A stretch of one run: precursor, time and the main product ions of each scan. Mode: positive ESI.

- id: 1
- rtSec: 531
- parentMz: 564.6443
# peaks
• 123.124;8
• 147.119;8
• 151.147;8
• 210.057;9
• 230.154;9
• 256.293;20
• 261.114;8
• 265.208;9
• 281.298;24
• 282.276;98
• 282.326;8
• 283.281;8
• 284.330;19
• 285.340;9
• 299.306;17
• 309.326;22
• 310.312;93
• 311.238;10
• 311.316;13
• 312.359;19
• 320.261;7
• 340.393;8
• 341.399;9
• 363.156;12
• 373.299;9
• 561.288;8
• 562.624;37
• 564.643;999
//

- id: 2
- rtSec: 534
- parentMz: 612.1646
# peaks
• 190.904;57
• 223.066;565
• 224.064;104
• 225.041;886
• 226.049;137
• 227.035;84
• 281.051;101
• 282.064;104
• 283.030;119
• 285.007;216
• 297.082;110
• 299.061;999
• 300.059;280
• 300.295;66
• 301.062;201
• 303.015;192
• 304.022;92
• 327.333;66
• 355.070;661
• 356.066;231
• 357.064;144
• 361.024;54
• 373.076;104
• 374.079;56
• 558.020;63
• 591.642;54
• 609.342;148
• 610.337;131
//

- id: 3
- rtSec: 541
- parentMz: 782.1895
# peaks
• 167.056;25
• 223.064;53
• 224.064;36
• 225.042;30
• 225.059;27
• 227.042;19
• 285.009;40
• 287.008;40
• 299.063;82
• 300.062;55
• 301.059;69
• 302.060;30
• 355.068;110
• 356.069;86
• 357.067;140
• 358.069;57
• 359.028;48
• 359.062;30
• 360.027;39
• 361.026;84
• 362.026;38
• 371.102;23
• 372.101;26
• 373.094;46
• 430.087;20
• 431.084;41
• 432.090;20
• 782.189;999
//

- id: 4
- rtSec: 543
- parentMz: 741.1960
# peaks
• 149.046;63
• 167.057;454
• 168.058;58
• 221.084;34
• 225.044;216
• 227.041;41
• 239.095;350
• 240.097;77
• 241.092;47
• 281.051;148
• 285.010;103
• 299.062;999
• 300.062;227
• 301.060;147
• 303.020;37
• 341.018;37
• 344.976;170
• 345.975;42
• 346.976;34
• 355.070;150
• 356.076;38
• 359.027;445
• 360.031;150
• 361.023;99
• 415.034;168
• 416.042;56
• 417.029;62
• 429.088;87
//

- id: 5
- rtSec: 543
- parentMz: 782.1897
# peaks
• 167.058;48
• 223.063;83
• 225.056;77
• 226.062;52
• 285.013;85
• 287.012;30
• 299.060;152
• 300.061;81
• 301.063;92
• 302.061;51
• 304.022;35
• 355.069;139
• 356.068;157
• 357.067;260
• 358.068;67
• 359.029;89
• 359.067;38
• 360.024;48
• 361.027;139
• 362.025;62
• 371.101;30
• 372.102;48
• 373.087;34
• 374.090;29
• 375.081;40
• 429.081;33
• 431.087;38
• 782.188;999
//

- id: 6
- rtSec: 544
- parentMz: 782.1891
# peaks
• 167.055;85
• 223.064;89
• 224.062;62
• 225.057;72
• 226.052;46
• 241.093;43
• 287.004;40
• 297.086;39
• 299.071;157
• 300.063;124
• 301.068;64
• 302.051;61
• 355.070;212
• 356.070;137
• 357.066;269
• 358.068;135
• 359.025;170
• 359.068;72
• 360.059;50
• 361.032;94
• 362.025;69
• 372.099;65
• 373.088;133
• 374.089;40
• 431.089;62
• 432.085;48
• 448.083;41
• 782.188;999
//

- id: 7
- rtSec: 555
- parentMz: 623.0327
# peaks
• 125.993;54
• 269.940;43
• 287.947;43
• 289.943;89
• 290.927;53
• 291.938;47
• 309.949;40
• 329.958;43
• 331.954;117
• 333.951;43
• 349.965;41
• 351.958;98
• 353.955;63
• 373.963;40
• 393.970;279
• 395.968;43
• 413.978;207
• 415.972;176
• 455.988;255
• 457.984;75
• 475.995;248
• 477.989;440
• 478.993;46
• 540.006;999
• 541.008;123
• 558.017;348
• 559.021;48
• 623.031;924
//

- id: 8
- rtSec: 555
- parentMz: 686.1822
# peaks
• 167.056;66
• 207.032;33
• 223.064;813
• 224.063;122
• 225.043;468
• 226.044;77
• 227.034;62
• 281.051;104
• 285.011;191
• 286.010;63
• 297.082;93
• 298.083;42
• 299.061;999
• 300.062;255
• 301.058;129
• 303.020;89
• 304.020;30
• 355.069;753
• 356.070;277
• 357.067;142
• 358.064;32
• 359.027;205
• 360.028;56
• 371.102;85
• 373.080;104
• 374.086;38
• 429.085;144
• 430.089;62
//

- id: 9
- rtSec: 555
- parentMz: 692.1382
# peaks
• 167.057;12
• 223.066;76
• 224.064;37
• 225.048;56
• 226.044;48
• 227.040;29
• 287.009;23
• 299.060;53
• 300.061;79
• 301.059;65
• 302.060;26
• 303.018;13
• 303.053;22
• 355.067;29
• 356.070;62
• 357.069;79
• 358.074;32
• 359.029;16
• 359.064;25
• 360.025;22
• 361.027;22
• 372.098;12
• 373.087;18
• 375.083;15
• 376.074;11
• 432.088;17
• 433.087;12
• 692.138;999
//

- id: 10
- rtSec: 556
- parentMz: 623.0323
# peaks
• 269.938;48
• 287.948;55
• 289.943;85
• 290.929;43
• 291.938;50
• 299.059;38
• 309.953;35
• 329.959;40
• 331.953;112
• 333.949;46
• 351.959;90
• 353.958;46
• 373.962;47
• 391.977;38
• 393.970;239
• 395.964;43
• 413.975;177
• 415.971;156
• 455.987;227
• 457.983;71
• 475.992;257
• 477.988;394
• 478.988;54
• 540.006;999
• 541.011;124
• 558.015;380
• 559.023;49
• 623.031;919
//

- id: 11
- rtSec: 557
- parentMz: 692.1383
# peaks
• 167.054;43
• 190.901;116
• 203.135;53
• 223.067;129
• 224.067;100
• 225.053;97
• 226.042;49
• 226.064;61
• 227.028;59
• 285.045;55
• 298.087;46
• 299.066;100
• 300.075;70
• 301.059;258
• 305.022;62
• 333.006;42
• 342.999;47
• 355.066;98
• 356.072;129
• 357.066;136
• 358.066;138
• 359.057;52
• 361.034;71
• 373.099;50
• 433.085;48
• 521.349;50
• 578.279;50
• 692.134;999
//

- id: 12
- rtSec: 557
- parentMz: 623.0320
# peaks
• 125.993;46
• 269.939;37
• 274.934;42
• 287.947;37
• 289.946;77
• 290.926;49
• 291.938;47
• 309.952;48
• 329.958;51
• 331.955;130
• 333.951;39
• 351.959;100
• 353.954;41
• 373.965;62
• 393.969;244
• 395.969;48
• 413.975;165
• 415.972;143
• 455.985;202
• 457.983;70
• 475.993;229
• 477.987;363
• 478.990;49
• 540.006;999
• 541.006;111
• 558.016;374
• 559.022;46
• 623.031;843
//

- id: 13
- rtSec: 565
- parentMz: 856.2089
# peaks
• 223.064;57
• 224.066;35
• 225.045;48
• 285.010;67
• 286.012;42
• 287.007;40
• 299.062;159
• 300.062;81
• 301.059;117
• 302.059;32
• 355.069;207
• 356.070;198
• 357.068;280
• 358.068;116
• 359.029;104
• 359.066;43
• 360.028;73
• 361.026;110
• 362.026;47
• 371.100;86
• 372.101;70
• 373.098;100
• 374.095;46
• 375.081;37
• 430.088;51
• 431.086;65
• 432.084;32
• 856.209;999
//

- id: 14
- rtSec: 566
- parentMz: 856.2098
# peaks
• 167.056;66
• 223.064;89
• 224.067;38
• 225.048;51
• 285.008;68
• 287.009;40
• 299.061;193
• 300.063;107
• 301.060;110
• 302.058;37
• 355.069;289
• 356.069;221
• 357.068;311
• 358.067;136
• 359.029;138
• 359.066;48
• 360.027;119
• 361.026;174
• 362.025;58
• 371.103;78
• 372.102;79
• 373.095;84
• 374.091;45
• 375.084;50
• 429.088;52
• 431.083;78
• 447.118;36
• 856.206;999
//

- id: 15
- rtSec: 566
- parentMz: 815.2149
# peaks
• 149.046;80
• 167.056;560
• 221.086;79
• 225.044;275
• 239.095;718
• 240.095;98
• 241.099;62
• 267.001;52
• 281.054;108
• 285.010;258
• 286.010;70
• 299.062;834
• 300.059;193
• 301.060;92
• 303.020;165
• 344.977;94
• 345.977;51
• 355.069;999
• 356.072;305
• 357.069;152
• 359.029;328
• 360.032;113
• 361.022;60
• 373.078;165
• 415.038;136
• 417.034;59
• 418.996;105
• 430.092;56
//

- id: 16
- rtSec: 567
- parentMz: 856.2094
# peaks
• 224.063;113
• 225.044;78
• 226.042;64
• 285.012;152
• 287.005;66
• 299.062;273
• 300.061;139
• 301.058;154
• 302.058;74
• 355.069;219
• 356.069;232
• 357.065;390
• 358.069;137
• 359.023;213
• 359.063;75
• 360.026;91
• 361.024;192
• 362.025;85
• 371.095;87
• 372.098;89
• 373.101;171
• 374.090;83
• 375.090;71
• 429.091;78
• 431.088;134
• 432.088;65
• 447.119;84
• 856.206;999
//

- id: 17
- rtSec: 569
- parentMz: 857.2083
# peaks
• 167.053;52
• 223.064;80
• 229.028;58
• 285.009;134
• 286.016;89
• 287.008;112
• 288.003;83
• 299.066;104
• 300.063;75
• 339.193;51
• 355.074;94
• 356.067;88
• 357.063;114
• 358.068;151
• 359.066;120
• 360.020;53
• 361.027;155
• 361.077;64
• 363.023;60
• 371.099;54
• 374.100;62
• 375.088;71
• 416.043;97
• 417.039;72
• 432.083;80
• 433.098;65
• 855.211;999
• 857.207;856
//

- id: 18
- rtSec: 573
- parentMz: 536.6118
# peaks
• 149.047;23
• 167.056;85
• 168.059;13
• 223.061;12
• 225.042;19
• 239.094;25
• 281.052;24
• 282.056;7
• 282.278;19
• 282.312;5
• 283.028;12
• 284.331;38
• 285.332;7
• 299.062;196
• 300.062;61
• 300.327;27
• 301.061;24
• 344.976;38
• 345.980;12
• 346.974;9
• 359.028;22
• 360.030;9
• 415.037;24
• 416.037;6
• 417.036;7
• 503.102;8
• 534.592;15
• 536.611;999
//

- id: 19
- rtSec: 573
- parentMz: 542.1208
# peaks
• 98.061;24
• 167.058;41
• 169.052;31
• 172.038;24
• 179.178;23
• 205.045;20
• 217.122;20
• 226.046;23
• 282.053;23
• 299.066;63
• 299.996;20
• 300.051;26
• 300.075;31
• 300.323;40
• 301.056;72
• 301.338;24
• 302.061;66
• 302.339;21
• 303.062;35
• 317.193;21
• 330.988;24
• 337.138;23
• 348.979;22
• 364.020;25
• 418.032;38
• 538.615;68
• 539.623;70
• 542.120;999
//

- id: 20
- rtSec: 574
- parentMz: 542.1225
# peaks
• 115.966;19
• 149.048;18
• 151.041;26
• 167.059;39
• 168.059;59
• 169.050;80
• 226.046;24
• 239.102;23
• 243.094;30
• 282.274;19
• 283.049;25
• 284.289;22
• 285.025;26
• 299.065;23
• 300.062;32
• 300.327;36
• 301.059;162
• 301.325;57
• 302.059;84
• 302.325;29
• 303.057;78
• 346.973;31
• 360.029;20
• 418.039;35
• 538.615;29
• 539.620;87
• 540.534;30
• 542.120;999
//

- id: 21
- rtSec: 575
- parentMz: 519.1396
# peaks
• 151.149;69
• 163.089;67
• 167.057;455
• 168.051;83
• 169.056;87
• 190.897;102
• 225.047;179
• 226.048;96
• 227.025;63
• 239.098;82
• 281.060;100
• 285.178;68
• 299.060;999
• 300.015;62
• 300.062;249
• 336.088;63
• 341.023;93
• 344.976;178
• 353.041;64
• 354.248;61
• 359.026;165
• 360.032;64
• 362.985;79
• 415.037;109
• 416.042;109
• 499.357;61
• 517.379;81
• 517.470;81
//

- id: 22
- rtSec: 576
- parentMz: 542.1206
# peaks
• 178.851;77
• 209.155;70
• 210.148;95
• 211.102;77
• 213.033;78
• 225.059;86
• 226.042;83
• 274.276;108
• 281.156;102
• 283.295;86
• 284.290;100
• 285.043;74
• 286.031;88
• 300.322;255
• 301.064;98
• 301.332;119
• 303.052;150
• 346.829;82
• 347.976;164
• 362.044;88
• 405.243;75
• 500.259;77
• 538.623;428
• 539.625;284
• 540.606;123
• 542.122;999
//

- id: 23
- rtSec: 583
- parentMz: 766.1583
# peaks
• 223.064;229
• 224.068;124
• 225.055;167
• 226.063;74
• 227.046;81
• 285.010;87
• 286.007;89
• 287.009;91
• 297.085;56
• 298.077;48
• 299.063;284
• 300.062;225
• 301.060;297
• 302.059;89
• 355.070;221
• 356.071;149
• 357.065;322
• 358.069;89
• 359.063;50
• 360.027;63
• 361.021;72
• 371.096;49
• 373.092;62
• 375.084;49
• 430.086;52
• 431.088;122
• 432.082;51
• 766.157;999
//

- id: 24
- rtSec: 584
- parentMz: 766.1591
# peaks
• 167.054;85
• 223.064;385
• 224.069;114
• 225.044;214
• 226.041;213
• 227.045;96
• 266.993;82
• 268.002;71
• 285.008;123
• 287.019;78
• 298.079;62
• 299.065;253
• 300.063;213
• 301.060;309
• 302.048;85
• 355.071;139
• 356.065;244
• 357.063;293
• 358.073;206
• 359.032;127
• 359.057;133
• 373.107;142
• 374.101;87
• 375.088;100
• 429.086;70
• 705.186;69
• 707.203;72
• 766.154;999
//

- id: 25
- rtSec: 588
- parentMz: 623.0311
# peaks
• 125.994;44
• 245.940;44
• 247.930;51
• 269.936;62
• 287.942;39
• 289.944;69
• 290.932;46
• 291.937;59
• 309.951;41
• 331.952;146
• 349.960;40
• 351.957;66
• 353.952;50
• 373.963;51
• 393.969;201
• 395.961;59
• 413.975;153
• 415.973;140
• 455.988;191
• 457.989;94
• 475.992;284
• 477.990;378
• 478.991;59
• 540.006;999
• 541.012;92
• 558.017;302
• 602.030;38
• 623.032;844
//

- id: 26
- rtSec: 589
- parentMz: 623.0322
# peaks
• 204.973;37
• 245.937;54
• 267.940;40
• 269.940;36
• 287.946;54
• 289.945;118
• 290.932;59
• 331.955;124
• 333.949;60
• 351.958;123
• 352.943;35
• 353.956;65
• 373.961;47
• 391.972;42
• 393.970;278
• 395.962;51
• 413.973;153
• 415.974;109
• 455.990;211
• 457.982;46
• 475.993;189
• 477.988;321
• 478.988;69
• 540.005;999
• 541.006;136
• 558.015;314
• 559.023;38
• 623.030;734
//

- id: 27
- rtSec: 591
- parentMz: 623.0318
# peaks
• 204.974;56
• 247.930;55
• 287.949;46
• 289.945;74
• 290.925;76
• 291.943;90
• 311.947;58
• 331.951;139
• 333.946;77
• 351.962;102
• 352.945;46
• 353.957;69
• 393.970;290
• 395.968;70
• 413.974;214
• 415.973;165
• 416.965;57
• 455.990;223
• 456.988;54
• 457.987;81
• 475.994;234
• 477.990;434
• 478.995;57
• 493.998;50
• 540.007;999
• 541.011;131
• 558.017;332
• 623.032;983
//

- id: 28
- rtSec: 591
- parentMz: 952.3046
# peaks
• 167.061;138
• 223.064;143
• 225.039;115
• 299.057;188
• 303.025;91
• 355.075;445
• 356.076;217
• 359.026;98
• 360.021;139
• 371.094;356
• 415.040;130
• 429.087;193
• 433.071;344
• 434.077;145
• 467.104;269
• 469.101;134
• 470.102;108
• 503.113;79
• 508.109;86
• 541.121;999
• 542.118;311
• 543.118;402
• 544.131;131
• 615.149;182
• 616.136;191
• 617.145;93
• 618.130;95
• 950.200;82
//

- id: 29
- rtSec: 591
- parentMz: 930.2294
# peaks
• 167.056;59
• 223.064;101
• 285.009;80
• 286.009;50
• 287.009;51
• 297.082;60
• 299.062;201
• 300.060;114
• 301.060;112
• 355.070;389
• 356.070;316
• 357.067;370
• 358.068;148
• 359.029;193
• 360.028;137
• 361.025;184
• 362.027;55
• 371.103;122
• 372.099;102
• 373.097;154
• 374.091;86
• 375.083;65
• 429.089;109
• 430.090;92
• 431.084;136
• 432.085;51
• 447.116;53
• 930.229;999
//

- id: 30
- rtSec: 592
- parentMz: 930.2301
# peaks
• 167.057;65
• 223.063;108
• 224.065;49
• 225.056;44
• 285.010;75
• 287.010;47
• 299.063;181
• 300.063;99
• 301.060;97
• 355.070;334
• 356.070;261
• 357.068;330
• 358.069;116
• 359.029;178
• 360.029;118
• 361.028;127
• 362.027;42
• 371.100;115
• 372.102;88
• 373.097;131
• 374.087;50
• 375.086;46
• 429.089;66
• 430.091;82
• 431.088;112
• 432.086;57
• 447.118;42
• 930.230;999
//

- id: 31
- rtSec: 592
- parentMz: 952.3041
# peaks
• 167.057;125
• 223.057;167
• 239.095;187
• 285.010;182
• 299.061;222
• 355.070;722
• 359.029;338
• 359.047;292
• 371.100;229
• 373.080;227
• 429.088;288
• 430.086;153
• 433.077;668
• 434.079;418
• 435.078;183
• 445.117;202
• 467.101;499
• 468.094;217
• 469.101;235
• 507.098;179
• 541.122;999
• 542.121;749
• 543.115;513
• 544.108;125
• 615.135;364
• 616.135;278
• 617.145;187
• 618.126;151
//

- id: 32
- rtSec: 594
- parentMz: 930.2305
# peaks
• 167.054;70
• 223.064;125
• 224.068;76
• 225.041;77
• 285.012;65
• 297.087;64
• 299.066;223
• 300.062;112
• 301.057;119
• 303.025;78
• 304.019;71
• 355.070;452
• 356.068;331
• 357.067;521
• 358.068;107
• 359.027;256
• 360.031;105
• 361.026;209
• 362.027;103
• 371.104;110
• 372.100;116
• 373.096;181
• 374.094;120
• 429.088;130
• 430.085;76
• 431.087;80
• 432.092;94
• 930.228;999
//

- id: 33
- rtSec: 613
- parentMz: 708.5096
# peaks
• 383.142;25
• 384.138;27
• 419.252;21
• 439.201;189
• 440.202;30
• 441.207;24
• 495.263;999
• 496.266;328
• 497.272;76
• 551.328;911
• 552.329;313
• 553.335;68
• 554.347;28
• 607.389;708
• 608.396;297
• 609.392;111
• 663.453;465
• 664.371;21
• 664.464;237
• 665.457;56
• 666.478;31
//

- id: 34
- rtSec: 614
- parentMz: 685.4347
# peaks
• 685.435;999
//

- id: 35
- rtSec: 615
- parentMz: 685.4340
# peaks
• 609.395;5
• 685.435;999
//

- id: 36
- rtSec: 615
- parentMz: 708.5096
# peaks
• 383.142;27
• 439.202;183
• 440.205;39
• 495.266;999
• 496.268;258
• 497.271;60
• 551.327;976
• 552.330;365
• 553.333;83
• 607.391;749
• 608.393;305
• 609.395;73
• 663.453;398
• 664.456;184
• 665.460;44
//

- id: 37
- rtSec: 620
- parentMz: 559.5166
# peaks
• 140.973;55
• 148.983;57
• 207.001;50
• 223.983;59
• 224.005;55
• 227.024;49
• 265.970;49
• 277.019;50
• 284.310;52
• 286.016;61
• 305.097;57
• 323.120;48
• 334.175;62
• 349.213;71
• 383.169;49
• 391.132;52
• 559.513;999
//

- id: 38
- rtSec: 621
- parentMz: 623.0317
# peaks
• 245.937;93
• 248.979;79
• 267.939;81
• 269.932;105
• 271.929;83
• 287.946;74
• 288.929;63
• 292.922;70
• 309.956;65
• 311.958;90
• 329.962;70
• 331.952;238
• 351.961;189
• 352.946;80
• 393.976;313
• 395.970;70
• 413.974;122
• 415.970;248
• 416.964;76
• 455.992;224
• 457.971;88
• 475.994;244
• 477.993;519
• 494.015;66
• 540.005;892
• 541.007;168
• 558.016;428
• 623.032;999
//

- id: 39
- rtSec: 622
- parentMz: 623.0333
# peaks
• 125.994;56
• 248.980;62
• 267.948;56
• 285.943;59
• 287.945;54
• 289.942;99
• 290.927;55
• 311.946;106
• 331.952;183
• 333.946;78
• 351.954;81
• 352.946;65
• 353.961;61
• 373.964;51
• 393.971;202
• 413.980;175
• 415.970;111
• 455.987;238
• 457.989;52
• 475.993;224
• 477.990;419
• 478.980;54
• 540.003;693
• 541.007;110
• 558.017;323
• 559.027;77
• 621.438;66
• 623.029;999
//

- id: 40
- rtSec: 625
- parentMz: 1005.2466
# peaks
• 167.058;53
• 223.064;64
• 225.052;43
• 239.095;39
• 299.064;137
• 300.060;101
• 301.060;90
• 355.069;235
• 356.071;167
• 357.067;200
• 358.069;151
• 359.029;138
• 360.029;82
• 361.029;77
• 362.024;43
• 363.022;37
• 371.101;92
• 372.098;87
• 373.095;155
• 374.092;38
• 375.083;47
• 429.085;94
• 430.088;88
• 431.084;70
• 432.089;56
• 448.118;51
• 1003.245;999
• 1005.247;842
//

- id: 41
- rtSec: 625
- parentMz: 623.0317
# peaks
• 206.970;55
• 243.943;68
• 247.936;83
• 287.943;109
• 290.931;82
• 291.935;68
• 329.965;66
• 331.955;137
• 333.945;54
• 351.959;163
• 353.952;50
• 391.982;59
• 393.975;259
• 395.966;66
• 413.977;136
• 415.975;140
• 455.994;156
• 457.992;73
• 475.992;265
• 477.986;520
• 478.980;63
• 495.993;56
• 540.006;999
• 541.002;190
• 558.017;267
• 559.013;80
• 561.529;54
• 623.030;964
//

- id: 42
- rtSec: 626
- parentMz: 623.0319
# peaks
• 204.980;60
• 248.981;121
• 269.939;96
• 289.945;60
• 291.937;112
• 292.921;63
• 309.957;75
• 329.963;59
• 331.948;191
• 351.966;94
• 352.951;63
• 393.973;262
• 395.967;93
• 411.988;62
• 413.988;172
• 415.968;151
• 455.984;132
• 457.979;143
• 475.993;223
• 477.987;410
• 478.984;79
• 539.955;73
• 540.006;999
• 541.010;79
• 558.017;233
• 561.525;78
• 621.377;58
• 623.032;849
//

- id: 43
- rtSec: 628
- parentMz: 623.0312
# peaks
• 125.995;81
• 208.964;72
• 268.981;50
• 269.933;53
• 270.979;61
• 287.953;62
• 288.937;63
• 289.942;56
• 290.012;63
• 291.938;47
• 331.961;80
• 351.968;128
• 353.955;108
• 373.960;48
• 393.970;195
• 413.974;133
• 414.959;55
• 415.971;132
• 455.998;162
• 457.978;56
• 475.988;181
• 477.986;262
• 478.987;67
• 540.010;999
• 541.000;99
• 558.017;201
• 621.416;66
• 623.036;938
//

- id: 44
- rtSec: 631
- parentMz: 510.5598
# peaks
• 96.927;60
• 132.989;61
• 149.025;82
• 157.027;66
• 200.128;78
• 205.048;54
• 213.009;66
• 237.107;60
• 338.377;347
• 356.264;55
• 356.389;999
• 357.394;424
• 358.398;110
• 453.266;71
• 455.217;55
• 508.499;59
• 508.588;144
//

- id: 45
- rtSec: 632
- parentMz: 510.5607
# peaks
• 157.082;44
• 163.071;43
• 167.075;46
• 231.057;57
• 256.259;59
• 272.284;58
• 282.306;52
• 283.267;69
• 284.328;48
• 286.984;64
• 300.325;72
• 323.051;44
• 326.164;46
• 338.384;76
• 345.220;46
• 356.386;999
• 357.387;192
• 358.400;49
• 363.142;48
• 443.343;49
• 508.571;102
//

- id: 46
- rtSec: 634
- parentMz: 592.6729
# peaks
• 101.061;63
• 159.011;49
• 172.966;52
• 190.971;48
• 193.041;48
• 213.015;54
• 214.213;71
• 216.126;72
• 223.100;50
• 225.112;82
• 237.006;59
• 243.082;44
• 284.329;47
• 289.955;46
• 295.014;52
• 310.309;117
• 353.402;46
• 381.120;45
• 383.010;48
• 467.162;55
• 536.610;104
• 589.407;52
• 590.608;92
• 590.650;183
• 592.672;999
//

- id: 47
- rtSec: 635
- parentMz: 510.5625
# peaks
• 143.006;70
• 159.100;51
• 176.070;63
• 189.045;46
• 223.095;46
• 253.166;56
• 256.273;49
• 272.296;165
• 280.084;47
• 282.280;56
• 284.117;49
• 284.269;51
• 338.380;95
• 340.395;84
• 356.388;999
• 357.391;342
• 376.919;51
• 442.940;48
• 508.246;50
• 508.574;98
//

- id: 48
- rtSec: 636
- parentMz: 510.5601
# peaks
• 123.046;39
• 219.067;57
• 240.877;39
• 256.261;40
• 272.296;98
• 284.331;43
• 293.175;42
• 299.008;45
• 317.791;40
• 337.179;40
• 338.377;131
• 356.312;46
• 356.386;999
• 357.391;228
• 358.098;40
• 358.389;78
• 364.238;47
• 404.772;46
• 508.576;91
//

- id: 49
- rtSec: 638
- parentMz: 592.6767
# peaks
• 154.094;47
• 235.050;46
• 238.916;51
• 310.316;61
• 316.052;55
• 338.384;54
• 358.068;43
• 509.993;48
• 512.958;49
• 536.606;115
• 537.237;55
• 587.969;46
• 589.529;80
• 590.652;82
• 592.673;999
//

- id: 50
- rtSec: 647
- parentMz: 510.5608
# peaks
• 99.080;28
• 156.986;35
• 170.029;40
• 176.069;37
• 219.103;28
• 256.261;44
• 272.295;113
• 276.209;40
• 282.281;29
• 285.098;29
• 291.166;50
• 338.368;92
• 339.364;28
• 356.332;31
• 356.387;999
• 357.392;173
• 358.397;44
• 508.577;115
//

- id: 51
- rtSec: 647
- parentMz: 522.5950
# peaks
• 175.032;58
• 177.049;61
• 191.020;84
• 248.019;77
• 270.974;52
• 285.161;104
• 316.975;74
• 328.359;71
• 349.103;51
• 375.321;53
• 455.277;87
• 522.594;999
//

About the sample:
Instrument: impact
Run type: blank
Study: Trachymyrmex septentrionalis fungus garden colonized with Trichoderma sp JKS1879 JKS1921 and JKS1884
